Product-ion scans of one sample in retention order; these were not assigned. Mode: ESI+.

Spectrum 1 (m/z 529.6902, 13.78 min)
151.115; 157 | 194.053; 144 | 229.897; 246 | 267.084; 191 | 309.116; 286 | 313.053; 290 | 313.342; 230 | 319.053; 159 | 333.053; 248 | 375.157; 156 | 393.337; 151 | 417.121; 316 | 423.334; 694 | 427.303; 300 | 429.023; 278 | 456.178; 484 | 464.366; 333 | 466.491; 292 | 483.022; 214 | 484.430; 177 | 488.365; 157 | 491.747; 142 | 504.023; 180 | 508.053; 214 | 510.282; 1000 | 512.362; 246 | 513.171; 361 | 514.397; 291

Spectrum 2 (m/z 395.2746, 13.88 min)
173.065; 81 | 185.162; 106 | 199.187; 73 | 211.128; 65 | 213.162; 81 | 227.199; 107 | 237.160; 107 | 241.149; 76 | 251.186; 335 | 252.112; 90 | 253.179; 144 | 255.155; 57 | 267.164; 82 | 268.169; 447 | 269.203; 445 | 270.206; 133 | 271.204; 137 | 293.157; 372 | 294.183; 113 | 307.187; 236 | 311.215; 1000 | 312.249; 238 | 323.202; 68 | 325.228; 151 | 335.240; 105 | 337.197; 95 | 377.296; 930 | 378.288; 196

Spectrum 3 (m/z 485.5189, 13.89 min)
151.053; 306 | 159.995; 273 | 186.001; 306 | 221.096; 256 | 229.076; 266 | 255.147; 289 | 301.185; 269 | 327.241; 239 | 342.291; 280 | 343.141; 268 | 387.119; 688 | 389.422; 236 | 407.276; 293 | 425.341; 397 | 429.194; 238 | 431.159; 318 | 437.350; 310 | 439.300; 691 | 440.398; 358 | 441.217; 825 | 443.277; 512 | 445.165; 549 | 456.397; 224 | 466.027; 244 | 466.319; 1000 | 467.118; 238 | 467.381; 670 | 468.297; 550

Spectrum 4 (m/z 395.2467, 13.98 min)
173.143; 57 | 185.171; 66 | 211.133; 90 | 215.156; 76 | 223.152; 62 | 241.109; 108 | 251.171; 309 | 253.147; 86 | 267.169; 146 | 268.175; 277 | 269.213; 455 | 270.158; 108 | 271.176; 92 | 291.195; 70 | 293.206; 385 | 295.183; 80 | 297.195; 90 | 307.216; 191 | 309.227; 64 | 311.209; 1000 | 323.168; 64 | 325.293; 181 | 335.230; 136 | 337.277; 72 | 375.321; 336 | 376.331; 76 | 377.308; 997 | 378.284; 150

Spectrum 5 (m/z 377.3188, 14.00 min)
147.080; 167 | 157.146; 396 | 159.077; 653 | 171.125; 710 | 183.095; 286 | 191.057; 174 | 195.097; 336 | 197.096; 460 | 199.157; 206 | 209.098; 199 | 211.082; 308 | 223.114; 502 | 235.114; 255 | 249.140; 655 | 250.177; 431 | 251.134; 1000 | 253.160; 383 | 263.153; 459 | 264.109; 336 | 265.148; 199 | 269.223; 220 | 277.114; 174 | 283.294; 152 | 293.211; 975 | 305.206; 411 | 307.232; 454 | 319.187; 218 | 333.129; 170

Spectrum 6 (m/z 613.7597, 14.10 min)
235.121; 254 | 283.284; 146 | 284.237; 91 | 297.248; 82 | 301.201; 280 | 331.161; 564 | 333.217; 244 | 334.165; 108 | 335.207; 1000 | 336.239; 140 | 356.979; 127 | 360.266; 130 | 398.202; 140 | 404.248; 102 | 415.209; 127 | 486.461; 85 | 508.269; 107 | 527.333; 89 | 569.356; 149 | 571.347; 102 | 577.390; 226 | 579.356; 254 | 594.459; 212 | 595.260; 259 | 596.378; 205 | 597.319; 261 | 603.804; 81 | 604.771; 99

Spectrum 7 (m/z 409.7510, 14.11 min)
171.077; 153 | 195.078; 148 | 215.093; 173 | 224.064; 136 | 227.189; 171 | 231.169; 138 | 239.149; 153 | 243.084; 219 | 251.103; 136 | 267.080; 257 | 269.154; 135 | 283.153; 668 | 284.157; 650 | 285.168; 926 | 287.163; 149 | 293.145; 144 | 307.099; 179 | 323.130; 152 | 339.153; 354 | 352.267; 187 | 353.199; 148 | 363.194; 388 | 364.203; 153 | 367.213; 320 | 381.235; 512 | 391.244; 1000 | 392.183; 209 | 393.252; 402

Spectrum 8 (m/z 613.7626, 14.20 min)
235.077; 26 | 275.111; 244 | 276.157; 33 | 315.166; 71 | 333.179; 1000 | 334.186; 171 | 335.194; 63 | 356.992; 24 | 579.339; 23 | 594.443; 24 | 595.331; 27

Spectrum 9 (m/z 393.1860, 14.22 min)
113.080; 114 | 148.994; 1000 | 150.003; 96 | 166.993; 233 | 183.096; 67 | 199.088; 76 | 224.215; 70 | 227.053; 65 | 229.099; 58 | 249.206; 61 | 251.092; 74 | 255.134; 83 | 260.843; 126 | 265.128; 85 | 267.201; 240 | 268.154; 646 | 269.145; 464 | 270.109; 500 | 271.119; 143 | 279.059; 297 | 280.148; 67 | 281.129; 224 | 283.256; 81 | 309.204; 132 | 335.203; 106 | 375.292; 205 | 376.353; 110 | 377.272; 68

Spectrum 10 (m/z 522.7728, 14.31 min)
268.312; 43 | 270.322; 682 | 298.341; 1000 | 299.334; 195 | 300.350; 22 | 477.375; 43

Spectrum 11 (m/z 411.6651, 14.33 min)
173.055; 48 | 175.113; 27 | 189.177; 44 | 199.115; 28 | 201.164; 33 | 211.157; 33 | 213.087; 27 | 249.116; 24 | 251.159; 32 | 257.175; 26 | 259.325; 39 | 267.134; 98 | 268.210; 88 | 269.154; 151 | 270.129; 36 | 283.206; 56 | 285.197; 26 | 287.153; 33 | 309.259; 39 | 323.264; 29 | 335.260; 128 | 352.213; 28 | 353.276; 29 | 365.293; 26 | 375.277; 61 | 393.290; 1000 | 394.295; 310 | 395.270; 48

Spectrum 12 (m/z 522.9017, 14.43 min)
219.263; 37 | 269.234; 29 | 270.319; 1000 | 280.968; 29 | 284.177; 28 | 296.278; 53 | 297.115; 34 | 298.321; 985 | 299.370; 236 | 314.179; 45 | 337.298; 30 | 341.051; 40 | 354.240; 30 | 377.082; 30 | 409.281; 53 | 427.251; 34 | 445.165; 37 | 451.334; 30 | 461.324; 51 | 465.452; 46 | 477.268; 74 | 479.088; 28 | 485.168; 40 | 503.199; 53 | 504.323; 78 | 505.304; 100 | 506.391; 38 | 518.180; 30

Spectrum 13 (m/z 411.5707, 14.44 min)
145.123; 40 | 147.058; 46 | 161.104; 38 | 162.093; 38 | 171.096; 53 | 172.192; 58 | 173.136; 47 | 190.059; 89 | 199.207; 69 | 267.074; 87 | 268.153; 157 | 269.166; 109 | 270.113; 44 | 283.162; 227 | 285.173; 59 | 287.143; 56 | 298.173; 89 | 305.129; 59 | 309.332; 66 | 315.055; 37 | 323.090; 42 | 335.181; 95 | 375.189; 58 | 382.220; 50 | 383.273; 46 | 392.350; 129 | 393.317; 1000 | 394.288; 286

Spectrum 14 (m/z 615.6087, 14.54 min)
235.078; 180 | 236.082; 36 | 303.244; 74 | 317.190; 45 | 319.212; 21 | 335.192; 1000 | 336.212; 197 | 579.355; 38

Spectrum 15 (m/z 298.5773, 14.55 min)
110.053; 509 | 133.147; 497 | 143.113; 144 | 163.116; 667 | 169.084; 222 | 184.803; 977 | 185.220; 166 | 187.022; 230 | 213.022; 270 | 215.272; 498 | 218.147; 153 | 229.116; 148 | 233.146; 149 | 235.115; 286 | 242.087; 170 | 248.241; 130 | 251.039; 744 | 252.873; 448 | 255.075; 636 | 261.084; 234 | 270.314; 883 | 278.085; 189 | 278.959; 264 | 279.219; 131 | 279.897; 296 | 280.215; 1000 | 282.240; 208

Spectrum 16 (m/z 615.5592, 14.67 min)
235.089; 170 | 313.179; 79 | 333.214; 275 | 334.147; 78 | 335.165; 1000 | 336.186; 118 | 371.173; 135 | 415.229; 310 | 415.897; 65 | 483.454; 62 | 515.304; 70 | 555.361; 66 | 557.398; 382 | 558.431; 68 | 563.834; 82 | 571.331; 68 | 579.428; 76 | 580.384; 84 | 584.324; 68 | 585.269; 80 | 595.404; 120 | 596.312; 166 | 596.518; 86 | 597.344; 313 | 598.414; 129 | 599.362; 134 | 613.264; 96 | 613.497; 107

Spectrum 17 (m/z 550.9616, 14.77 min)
283.204; 85 | 296.145; 23 | 298.354; 699 | 299.352; 161 | 314.122; 21 | 341.246; 47 | 447.428; 20 | 461.263; 20 | 465.221; 22 | 467.236; 22 | 505.252; 43 | 531.398; 28 | 532.512; 27 | 533.262; 46 | 534.461; 55 | 535.349; 1000

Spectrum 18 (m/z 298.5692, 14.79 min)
113.114; 142 | 125.160; 524 | 144.178; 148 | 152.048; 159 | 175.053; 441 | 179.960; 269 | 191.084; 334 | 195.116; 231 | 197.084; 381 | 205.084; 181 | 209.084; 173 | 214.177; 164 | 215.116; 560 | 217.210; 143 | 219.241; 415 | 226.085; 571 | 235.147; 354 | 247.053; 252 | 251.084; 245 | 254.209; 478 | 262.897; 186 | 268.147; 230 | 270.303; 1000 | 279.206; 711 | 281.075; 291

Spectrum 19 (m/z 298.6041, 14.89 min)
135.053; 163 | 156.141; 199 | 167.178; 250 | 179.959; 415 | 184.083; 148 | 185.095; 569 | 186.959; 248 | 217.179; 233 | 228.834; 217 | 229.122; 117 | 239.178; 461 | 243.241; 292 | 251.146; 360 | 252.272; 1000 | 253.195; 433 | 254.209; 254 | 261.053; 198 | 265.205; 399 | 268.225; 685 | 276.799; 504 | 279.240; 191 | 279.741; 357 | 280.277; 632 | 281.334; 259

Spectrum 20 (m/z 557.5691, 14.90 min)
189.010; 106 | 228.163; 88 | 277.140; 317 | 300.101; 113 | 301.178; 90 | 327.218; 170 | 332.996; 90 | 336.272; 97 | 371.147; 270 | 372.211; 197 | 439.395; 188 | 453.311; 92 | 483.338; 95 | 485.372; 103 | 497.264; 99 | 509.407; 111 | 511.217; 107 | 513.329; 145 | 521.487; 165 | 537.441; 167 | 538.494; 257 | 539.368; 532 | 540.386; 231 | 541.479; 96 | 552.268; 86 | 552.541; 139 | 553.835; 94 | 555.210; 1000

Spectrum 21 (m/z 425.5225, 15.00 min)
171.122; 204 | 201.104; 208 | 209.051; 156 | 210.931; 186 | 227.120; 157 | 239.178; 245 | 244.193; 290 | 268.209; 183 | 281.128; 166 | 284.289; 159 | 285.150; 264 | 294.152; 146 | 311.174; 147 | 312.099; 179 | 314.335; 141 | 315.142; 160 | 351.223; 176 | 355.181; 163 | 356.985; 183 | 365.122; 371 | 365.401; 156 | 367.243; 350 | 369.226; 183 | 379.281; 514 | 406.246; 280 | 407.216; 1000 | 408.210; 390 | 409.244; 415

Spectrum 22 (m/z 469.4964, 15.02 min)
163.118; 98 | 177.200; 115 | 177.959; 106 | 283.159; 267 | 290.973; 103 | 299.151; 182 | 300.190; 141 | 301.183; 103 | 327.205; 130 | 329.202; 133 | 337.104; 119 | 338.285; 150 | 339.089; 236 | 341.228; 154 | 343.218; 106 | 368.369; 168 | 391.792; 182 | 397.246; 139 | 401.224; 250 | 405.710; 98 | 406.279; 157 | 409.241; 111 | 412.217; 108 | 413.282; 163 | 419.747; 99 | 451.309; 1000 | 452.330; 369 | 467.189; 191

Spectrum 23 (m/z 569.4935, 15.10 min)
213.072; 26 | 255.112; 363 | 256.130; 66 | 271.124; 192 | 272.147; 25 | 300.304; 23 | 312.292; 50 | 313.163; 1000 | 314.148; 223 | 327.168; 22 | 371.163; 83 | 412.238; 22 | 495.317; 28 | 535.291; 37 | 541.504; 28 | 550.473; 52 | 551.291; 46 | 552.396; 21 | 553.346; 20

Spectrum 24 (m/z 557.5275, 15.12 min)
189.022; 207 | 193.007; 243 | 207.065; 254 | 215.112; 210 | 262.997; 888 | 263.203; 926 | 264.149; 274 | 277.157; 705 | 281.155; 257 | 283.208; 211 | 301.139; 249 | 329.399; 172 | 345.329; 277 | 371.258; 366 | 453.277; 191 | 477.413; 218 | 495.329; 221 | 497.411; 292 | 519.366; 235 | 521.372; 537 | 528.387; 282 | 538.337; 335 | 538.953; 327 | 539.317; 1000 | 540.197; 195 | 541.192; 194 | 555.148; 233 | 555.359; 228

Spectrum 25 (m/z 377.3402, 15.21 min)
110.122; 180 | 155.120; 116 | 157.057; 155 | 159.114; 97 | 171.109; 80 | 173.196; 71 | 183.131; 243 | 195.085; 119 | 197.114; 206 | 199.055; 69 | 209.179; 79 | 211.134; 115 | 223.180; 225 | 227.112; 67 | 237.202; 116 | 249.084; 257 | 250.156; 67 | 251.152; 700 | 252.163; 141 | 253.192; 391 | 279.155; 116 | 283.206; 186 | 291.182; 79 | 293.199; 1000 | 294.217; 218 | 297.135; 101 | 307.198; 270 | 321.190; 100

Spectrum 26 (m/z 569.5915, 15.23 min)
255.094; 157 | 260.203; 48 | 271.134; 201 | 289.133; 56 | 312.301; 115 | 313.192; 1000 | 314.184; 214 | 315.259; 71 | 327.177; 137 | 327.981; 55 | 350.242; 312 | 371.146; 463 | 372.201; 55 | 433.274; 55 | 439.217; 61 | 441.299; 49 | 469.252; 60 | 479.190; 66 | 513.240; 83 | 523.310; 131 | 524.320; 61 | 534.332; 50 | 535.370; 165 | 550.423; 252 | 551.321; 107 | 551.610; 76 | 552.358; 145 | 553.411; 297

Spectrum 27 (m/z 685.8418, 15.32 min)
259.084; 829 | 341.272; 317 | 347.211; 469 | 355.240; 236 | 405.239; 198 | 417.147; 313 | 426.522; 466 | 441.272; 603 | 487.458; 200 | 511.250; 565 | 511.396; 440 | 513.210; 550 | 515.358; 706 | 529.334; 264 | 563.396; 269 | 571.303; 339 | 598.084; 740 | 598.297; 632 | 611.523; 423 | 623.304; 856 | 629.334; 347 | 638.428; 401 | 640.334; 424 | 665.421; 400 | 666.773; 598 | 667.616; 962 | 668.593; 464 | 681.553; 1000

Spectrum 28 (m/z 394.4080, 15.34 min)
133.145; 27 | 134.114; 1000 | 135.075; 57 | 173.111; 82 | 213.079; 27 | 251.101; 25 | 252.179; 28 | 268.266; 26 | 282.180; 66 | 322.233; 301 | 323.253; 338 | 324.286; 57

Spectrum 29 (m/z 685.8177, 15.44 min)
255.053; 350 | 391.147; 295 | 428.459; 291 | 454.490; 296 | 497.175; 707 | 515.389; 718 | 533.397; 308 | 552.490; 364 | 557.241; 850 | 561.364; 517 | 593.585; 377 | 596.241; 444 | 597.238; 362 | 615.584; 433 | 621.489; 368 | 629.461; 316 | 631.366; 333 | 640.193; 398 | 651.334; 385 | 660.397; 556 | 665.777; 678 | 667.743; 303 | 679.483; 467 | 681.540; 1000 | 681.742; 733 | 682.459; 568 | 683.335; 402 | 683.620; 633

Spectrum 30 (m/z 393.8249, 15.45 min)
169.105; 20 | 171.107; 27 | 173.074; 46 | 199.104; 95 | 209.069; 27 | 211.128; 100 | 212.133; 24 | 213.113; 31 | 225.124; 38 | 227.119; 31 | 241.142; 24 | 249.118; 29 | 251.195; 71 | 253.108; 31 | 265.208; 29 | 267.189; 283 | 268.171; 1000 | 269.163; 374 | 270.157; 58 | 283.254; 40 | 291.202; 29 | 297.273; 27 | 309.217; 53 | 323.195; 30 | 335.257; 156 | 336.259; 28 | 375.331; 41

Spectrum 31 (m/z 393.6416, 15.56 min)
134.174; 42 | 173.087; 25 | 195.070; 37 | 199.108; 61 | 211.090; 75 | 215.138; 31 | 223.118; 27 | 225.129; 47 | 227.105; 39 | 241.220; 27 | 249.173; 39 | 251.161; 77 | 253.133; 37 | 265.127; 36 | 267.156; 220 | 268.138; 1000 | 269.169; 435 | 270.168; 49 | 283.217; 46 | 291.232; 45 | 305.199; 33 | 309.194; 47 | 323.243; 41 | 335.212; 150 | 336.249; 73 | 349.383; 26 | 375.201; 58 | 377.288; 30

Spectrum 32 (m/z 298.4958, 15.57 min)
121.052; 249 | 123.097; 307 | 150.995; 583 | 161.093; 336 | 162.209; 126 | 179.927; 441 | 183.928; 166 | 187.021; 313 | 195.085; 105 | 212.239; 71 | 225.114; 153 | 253.053; 264 | 254.159; 1000 | 268.303; 148 | 279.928; 226 | 280.336; 391 | 283.895; 119

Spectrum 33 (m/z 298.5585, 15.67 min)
111.048; 323 | 121.053; 405 | 164.115; 183 | 167.022; 374 | 167.213; 321 | 179.998; 1000 | 197.897; 552 | 206.960; 179 | 221.021; 220 | 222.897; 348 | 228.178; 310 | 230.084; 259 | 231.022; 193 | 239.115; 244 | 251.148; 636 | 252.959; 127 | 253.179; 565 | 254.803; 151 | 255.152; 154 | 255.833; 115 | 265.240; 153 | 266.178; 112 | 268.290; 484 | 271.178; 369 | 278.147; 297 | 279.130; 958 | 280.184; 218 | 280.959; 422

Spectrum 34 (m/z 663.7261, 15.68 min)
495.280; 249 | 496.231; 191 | 497.295; 31 | 543.423; 42 | 544.376; 23 | 549.311; 45 | 551.284; 863 | 552.250; 341 | 607.297; 1000 | 608.299; 284 | 609.276; 32

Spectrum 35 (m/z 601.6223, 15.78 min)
345.214; 38 | 347.229; 23 | 349.193; 1000 | 350.211; 170 | 384.137; 23 | 387.335; 29 | 391.178; 27 | 415.219; 26 | 435.130; 22 | 459.232; 100 | 459.450; 55 | 460.478; 49 | 471.334; 22 | 483.303; 23 | 485.351; 23 | 543.417; 36 | 545.409; 69 | 557.482; 28 | 567.444; 23 | 582.548; 30 | 584.301; 47 | 585.459; 26 | 597.290; 29 | 599.407; 322

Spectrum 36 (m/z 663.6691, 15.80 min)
283.192; 22 | 333.237; 26 | 336.135; 57 | 449.238; 24 | 481.276; 29 | 495.278; 290 | 496.244; 129 | 543.352; 111 | 544.365; 76 | 549.290; 76 | 551.309; 892 | 552.265; 360 | 553.225; 22 | 603.366; 30 | 605.203; 21 | 607.311; 1000 | 608.337; 327 | 629.488; 30 | 661.418; 57

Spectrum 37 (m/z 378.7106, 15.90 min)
145.097; 189 | 155.046; 133 | 157.119; 426 | 159.093; 396 | 171.097; 542 | 183.103; 210 | 185.133; 301 | 187.096; 153 | 197.147; 158 | 199.101; 295 | 201.140; 154 | 211.147; 165 | 213.197; 273 | 223.174; 127 | 225.144; 122 | 239.177; 157 | 251.146; 354 | 252.177; 185 | 253.182; 1000 | 254.176; 225 | 269.213; 146 | 283.220; 273 | 293.176; 944 | 294.159; 207 | 295.181; 568 | 297.212; 131 | 307.201; 228 | 309.236; 594

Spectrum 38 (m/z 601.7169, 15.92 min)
265.278; 34 | 323.242; 25 | 349.182; 1000 | 350.178; 175 | 351.199; 21 | 383.366; 21 | 444.366; 26 | 459.309; 75 | 460.318; 37 | 471.317; 24 | 473.370; 32 | 483.331; 26 | 487.586; 29 | 525.365; 30 | 531.272; 27 | 541.421; 41 | 545.428; 64 | 546.328; 30 | 559.356; 26 | 583.434; 54 | 599.496; 220

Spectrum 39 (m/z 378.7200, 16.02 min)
129.122; 130 | 142.094; 143 | 157.132; 373 | 159.087; 628 | 171.118; 613 | 173.077; 169 | 177.149; 170 | 185.077; 239 | 195.092; 249 | 197.146; 361 | 199.174; 169 | 211.126; 191 | 223.131; 170 | 225.163; 144 | 239.189; 287 | 251.145; 395 | 252.085; 165 | 253.129; 1000 | 255.167; 203 | 267.214; 157 | 281.179; 198 | 283.207; 250 | 293.194; 776 | 294.190; 246 | 295.180; 390 | 307.253; 217 | 309.226; 548 | 323.193; 156

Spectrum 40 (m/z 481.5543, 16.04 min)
239.130; 55 | 283.109; 218 | 284.111; 22 | 325.171; 200 | 326.196; 79 | 355.203; 1000 | 356.198; 221 | 399.221; 68 | 434.235; 21 | 435.261; 76 | 437.230; 36 | 453.230; 64 | 463.109; 26 | 463.366; 20 | 464.400; 33 | 465.355; 168

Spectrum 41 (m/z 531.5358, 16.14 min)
255.248; 117 | 258.132; 112 | 300.322; 109 | 313.084; 81 | 328.229; 89 | 347.389; 85 | 349.182; 672 | 405.333; 77 | 408.177; 82 | 435.410; 204 | 436.448; 125 | 447.167; 95 | 473.291; 187 | 474.278; 123 | 485.264; 362 | 486.054; 85 | 488.318; 193 | 489.235; 185 | 493.421; 1000 | 494.355; 764 | 495.366; 145 | 511.435; 82 | 512.196; 89 | 513.263; 91 | 514.345; 338 | 514.718; 82 | 515.284; 425 | 529.365; 208

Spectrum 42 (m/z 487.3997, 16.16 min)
227.027; 115 | 243.999; 115 | 260.960; 112 | 265.116; 128 | 273.117; 217 | 278.210; 159 | 287.176; 131 | 305.094; 1000 | 315.119; 288 | 319.107; 115 | 342.117; 128 | 375.282; 179 | 389.342; 159 | 424.352; 146 | 427.202; 242 | 429.309; 497 | 430.223; 117 | 436.301; 130 | 441.191; 371 | 442.399; 122 | 445.255; 839 | 446.276; 192 | 467.430; 121 | 468.331; 328 | 469.344; 351 | 470.453; 195 | 471.250; 154 | 485.320; 374

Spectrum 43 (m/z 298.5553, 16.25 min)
111.053; 166 | 116.145; 86 | 128.097; 849 | 133.018; 62 | 135.021; 141 | 139.084; 182 | 147.147; 163 | 180.022; 241 | 186.897; 311 | 195.053; 458 | 199.927; 109 | 200.242; 594 | 218.927; 136 | 227.990; 123 | 231.115; 154 | 237.178; 405 | 251.115; 229 | 252.804; 110 | 253.086; 498 | 254.202; 655 | 263.178; 470 | 266.959; 203 | 268.205; 615 | 274.803; 215 | 279.334; 387 | 279.969; 750 | 281.023; 1000 | 282.178; 211

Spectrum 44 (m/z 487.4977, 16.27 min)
184.115; 78 | 189.196; 102 | 258.175; 109 | 278.071; 87 | 305.089; 1000 | 315.123; 369 | 316.172; 139 | 358.742; 92 | 360.209; 85 | 370.176; 81 | 371.251; 135 | 415.197; 104 | 425.395; 97 | 427.254; 101 | 429.302; 405 | 439.331; 124 | 440.078; 79 | 441.263; 432 | 442.160; 129 | 443.322; 139 | 445.223; 833 | 446.187; 155 | 466.194; 78 | 467.263; 91 | 468.215; 88 | 469.438; 230 | 471.295; 398 | 485.397; 385

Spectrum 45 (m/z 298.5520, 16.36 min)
121.020; 141 | 139.177; 135 | 153.167; 286 | 154.178; 67 | 157.084; 193 | 167.122; 694 | 179.959; 502 | 181.053; 683 | 184.145; 113 | 201.142; 82 | 212.991; 342 | 213.216; 241 | 238.054; 387 | 251.168; 1000 | 252.803; 158 | 253.119; 779 | 254.303; 235 | 255.146; 232 | 256.303; 255 | 257.808; 361 | 260.896; 175 | 268.303; 612 | 269.116; 243 | 269.305; 307 | 271.335; 448 | 274.776; 226 | 279.209; 171 | 280.271; 94

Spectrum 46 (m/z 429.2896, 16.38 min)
139.959; 96 | 167.031; 116 | 185.089; 93 | 231.160; 97 | 261.067; 418 | 270.174; 88 | 273.061; 132 | 297.133; 117 | 301.122; 297 | 309.218; 674 | 309.353; 216 | 310.295; 173 | 311.292; 1000 | 315.136; 159 | 368.389; 104 | 369.288; 145 | 371.267; 262 | 381.285; 141 | 383.202; 139 | 385.172; 141 | 387.087; 150 | 387.282; 87 | 391.237; 89 | 400.234; 100 | 409.296; 400 | 410.228; 253 | 411.357; 372 | 427.238; 120

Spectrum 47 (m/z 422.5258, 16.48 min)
134.082; 895 | 135.010; 32 | 146.965; 36 | 148.132; 186 | 195.102; 313 | 239.143; 37 | 252.008; 40 | 260.159; 35 | 274.284; 115 | 280.125; 32 | 294.243; 64 | 296.143; 196 | 297.307; 61 | 321.136; 204 | 322.259; 197 | 323.237; 42 | 334.292; 38 | 336.231; 1000 | 337.250; 680 | 338.223; 144 | 341.320; 34 | 350.240; 128 | 351.226; 112 | 377.197; 362 | 378.332; 57 | 385.679; 60 | 403.179; 37 | 405.335; 87

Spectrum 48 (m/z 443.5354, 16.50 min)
134.147; 152 | 199.210; 123 | 227.072; 161 | 234.116; 150 | 261.077; 1000 | 273.118; 137 | 275.116; 179 | 276.103; 115 | 285.151; 110 | 302.264; 161 | 313.163; 149 | 317.201; 169 | 333.281; 117 | 382.234; 134 | 383.220; 208 | 385.243; 405 | 388.326; 118 | 397.230; 357 | 398.158; 223 | 399.357; 373 | 399.958; 182 | 401.424; 105 | 403.239; 125 | 424.273; 189 | 425.244; 382 | 426.298; 250 | 427.257; 145 | 441.364; 345

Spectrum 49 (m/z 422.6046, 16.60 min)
133.087; 22 | 134.106; 494 | 135.088; 30 | 148.119; 99 | 149.067; 22 | 210.177; 23 | 252.134; 24 | 296.245; 123 | 321.059; 24 | 322.208; 81 | 336.259; 1000 | 337.220; 341 | 338.262; 87 | 350.280; 69 | 351.290; 53 | 377.357; 64 | 405.179; 24

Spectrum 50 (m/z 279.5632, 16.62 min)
107.093; 117 | 109.097; 159 | 121.130; 377 | 122.100; 70 | 131.110; 67 | 135.118; 262 | 137.067; 288 | 145.020; 121 | 149.129; 394 | 151.066; 195 | 159.133; 82 | 161.165; 83 | 163.105; 186 | 166.996; 122 | 169.049; 153 | 173.181; 96 | 177.065; 446 | 181.073; 131 | 191.131; 170 | 195.109; 78 | 205.106; 138 | 208.066; 1000 | 209.040; 408 | 209.991; 67 | 219.108; 306 | 247.260; 109 | 261.223; 92 | 264.097; 109

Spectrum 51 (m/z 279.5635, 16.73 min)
107.097; 42 | 109.098; 66 | 115.032; 41 | 123.164; 46 | 131.043; 64 | 135.074; 138 | 137.104; 44 | 139.039; 80 | 144.963; 75 | 149.105; 240 | 155.054; 47 | 161.048; 57 | 163.011; 101 | 165.045; 91 | 167.023; 52 | 168.944; 42 | 173.080; 43 | 177.040; 230 | 178.061; 37 | 181.105; 86 | 191.072; 128 | 205.056; 62 | 206.989; 97 | 208.083; 1000 | 209.097; 143 | 219.060; 56 | 222.085; 37 | 236.146; 35

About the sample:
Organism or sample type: Fungi
MS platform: amaZon X
Preparation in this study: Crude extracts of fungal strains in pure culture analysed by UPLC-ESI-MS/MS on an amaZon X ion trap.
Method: UPLC-ESI-MS/MS, amaZon X
Material: crude extract of pure fungal culture
Setting: root endosphere isolate
Project: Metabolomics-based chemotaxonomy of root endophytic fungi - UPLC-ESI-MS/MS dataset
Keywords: Endophytes, Fungi
MassIVE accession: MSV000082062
